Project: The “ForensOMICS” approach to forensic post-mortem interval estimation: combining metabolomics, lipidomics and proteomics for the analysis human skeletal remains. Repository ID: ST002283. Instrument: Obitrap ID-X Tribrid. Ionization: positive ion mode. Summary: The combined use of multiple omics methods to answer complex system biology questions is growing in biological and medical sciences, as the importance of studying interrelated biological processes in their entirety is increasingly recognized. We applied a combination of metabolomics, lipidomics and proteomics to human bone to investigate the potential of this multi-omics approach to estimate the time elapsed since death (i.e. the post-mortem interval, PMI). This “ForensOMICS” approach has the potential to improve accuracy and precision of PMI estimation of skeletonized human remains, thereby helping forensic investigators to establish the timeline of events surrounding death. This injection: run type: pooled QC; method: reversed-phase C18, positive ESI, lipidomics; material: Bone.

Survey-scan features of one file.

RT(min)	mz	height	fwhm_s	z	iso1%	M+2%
9.70	920.6859	6.4e5	4	-	-	-
9.70	964.7100	6.3e5	3	-	-	-
9.70	610.5759	5.5e5	4	1	58	-
9.70	791.5926	4.7e5	4	-	-	-
9.71	892.7567	1.6e6	12	1	54	-
9.71	844.7011	1.1e6	13	1	59	-
9.71	758.6646	1.0e6	5	1	49	-
9.71	1000.8138	1.0e6	42	-	-	-
9.71	1002.8286	7.8e5	23	-	-	-
9.71	990.7894	7.7e5	18	-	-	-
9.71	981.8507	5.0e5	6	-	-	-
9.71	900.7679	5.0e5	30	1	60	-
9.71	550.4183	4.2e5	29	-	-	-
9.71	510.4358	4.0e5	36	-	-	-
9.72	969.8142	1.0e6	15	-	-	-
9.72	786.6960	8.6e5	7	1	68	-
9.72	904.6936	7.0e5	12	-	-	-
9.72	804.6700	5.8e5	10	1	70	-
9.72	943.8015	5.1e5	3	-	-	-
9.72	576.4098	4.1e5	23	-	-	-
9.72	1004.8471	3.6e5	8	-	-	-
9.75	917.7166	5.4e5	10	-	-	-
9.76	838.7105	1.8e6	10	1	60	20
9.76	696.5913	7.5e5	5	1	49	-
9.77	964.7773	1.6e6	15	1	68	-
9.77	810.7170	1.4e6	3	1	50	-
9.77	724.6230	1.3e6	6	1	47	-
9.77	841.6891	1.2e6	12	1	72	-
9.77	666.6024	1.1e6	4	1	46	-
9.77	874.7490	1.0e6	24	-	-	-
9.77	605.5496	8.8e5	6	1	34	-
9.77	899.7679	8.8e5	10	-	-	-
9.77	836.6943	8.7e5	11	-	-	-
9.77	800.5590	7.6e5	5	-	-	-
9.77	891.7013	5.2e5	12	-	-	-
9.77	856.7486	5.2e5	11	-	-	-
9.77	645.5422	5.1e5	4	-	-	-
9.77	991.7935	4.4e5	6	-	-	-
9.77	679.5648	4.2e5	3	-	-	-
9.77	844.5853	3.6e5	12	-	-	-
